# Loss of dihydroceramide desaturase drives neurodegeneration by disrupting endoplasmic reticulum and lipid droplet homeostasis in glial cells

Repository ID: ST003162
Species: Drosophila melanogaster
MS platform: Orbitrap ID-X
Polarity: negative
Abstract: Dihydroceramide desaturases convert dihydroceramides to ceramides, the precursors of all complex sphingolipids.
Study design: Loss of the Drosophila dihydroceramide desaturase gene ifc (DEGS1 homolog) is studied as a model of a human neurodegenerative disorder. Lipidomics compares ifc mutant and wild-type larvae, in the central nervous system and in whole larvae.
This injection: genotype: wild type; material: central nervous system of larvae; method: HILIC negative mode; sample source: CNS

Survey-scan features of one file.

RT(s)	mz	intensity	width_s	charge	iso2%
355	272.089	4.9e3	11	-	-
355	231.062	4.8e3	5	-	-
355	120.057	3.4e3	16	-	-
355	76.519	2.7e3	7	-	-
355	497.096	2.7e3	7	-	-
355	94.030	2.7e3	17	-	-
355	127.897	2.6e3	11	-	-
355	488.030	1.9e3	11	-	-
355	169.062	1.8e3	16	-	-
356	110.072	5.9e3	11	-	-
356	118.041	5.6e3	7	-	-
356	73.029	5.2e3	15	-	-
356	91.040	4.7e3	32	-	-
356	81.046	4.1e3	56	-	-
356	331.555	3.4e3	7	-	-
356	127.051	3.0e3	9	-	-
356	108.020	2.6e3	9	-	-
356	89.043	1.9e3	14	-	-
358	664.121	2.1e4	7	1	-
358	323.098	9.3e3	7	-	-
358	261.073	8.5e3	9	-	-
358	136.052	8.5e3	11	-	-
358	92.022	5.1e3	11	-	-
358	129.056	3.7e3	9	-	-
358	85.029	3.5e3	13	-	-
358	144.020	2.7e3	13	-	-
358	123.056	2.6e3	52	-	-
358	96.985	2.4e3	14	-	-
360	110.072	1.9e4	7	-	-
360	93.045	9.4e3	9	-	-
360	331.114	7.0e3	7	-	-
360	109.041	4.7e3	11	-	-
360	112.040	4.6e3	22	-	-
360	96.009	4.4e3	13	-	-
360	148.052	3.1e3	13	-	-
360	110.025	2.9e3	7	-	-
360	318.097	2.7e3	7	-	-
360	108.057	2.5e3	11	-	-
360	139.051	2.4e3	11	-	-
360	100.023	2.0e3	47	-	-
362	155.059	7.3e3	16	-	-
362	351.093	6.9e3	11	-	-
362	92.025	6.7e3	14	-	-
362	171.006	4.6e3	11	-	-
362	103.015	2.6e3	38	-	-
362	256.096	2.4e3	7	-	-
364	130.049	1.2e4	13	-	-
364	112.040	8.6e3	11	-	-
364	130.931	6.7e3	18	-	-
364	156.030	5.4e3	7	-	-
364	161.046	3.3e3	47	-	-
364	74.991	3.0e3	29	-	-
364	174.031	2.7e3	9	-	-
365	371.072	2.0e4	7	-	-
365	114.020	2.0e4	22	-	-
365	196.023	1.2e4	9	-	-
365	365.052	7.7e3	13	-	-
365	116.928	5.7e3	11	-	-
365	131.035	4.1e3	13	-	-
365	75.009	4.0e3	15	-	-
365	115.040	3.7e3	7	-	-
365	127.050	3.6e3	18	-	-
365	164.072	3.3e3	16	-	-
365	568.103	3.3e3	7	-	-
365	114.018	3.0e3	29	-	-
365	124.040	2.9e3	13	-	-
365	132.929	2.8e3	25	-	-
365	108.020	2.5e3	7	-	-
365	85.004	2.3e3	11	-	-
365	385.130	2.3e3	7	-	-
367	113.036	2.2e4	78	-	-
367	115.004	7.1e3	13	-	-
367	132.029	6.9e3	13	-	-
367	154.012	6.6e3	7	-	-
367	105.936	5.6e3	27	-	-
367	96.009	4.4e3	7	-	-
367	309.083	3.0e3	7	-	-
367	127.015	1.9e3	18	-	-
369	329.061	1.0e4	7	-	-
369	145.060	1.0e4	7	-	-
371	133.033	1.9e4	9	1	-
371	171.068	3.2e3	13	-	-
371	133.032	2.8e3	11	-	-
373	92.025	9.4e3	12	-	-
373	116.928	5.5e3	12	-	-
373	108.020	2.6e3	12	-	-
375	127.051	1.9e4	11	-	-
375	146.065	1.5e4	7	1	-
375	167.045	5.2e3	16	-	-
375	164.071	5.1e3	11	-	-
375	113.034	4.9e3	14	-	-
375	102.020	4.7e3	18	-	-
375	125.036	4.3e3	29	-	-
375	115.040	3.3e3	22	-	-
375	115.051	3.2e3	34	-	-
375	107.934	3.1e3	27	-	-
375	89.044	2.5e3	14	-	-
375	117.046	2.4e3	14	-	-
375	113.024	2.3e3	18	-	-
375	168.050	2.2e3	29	-	-
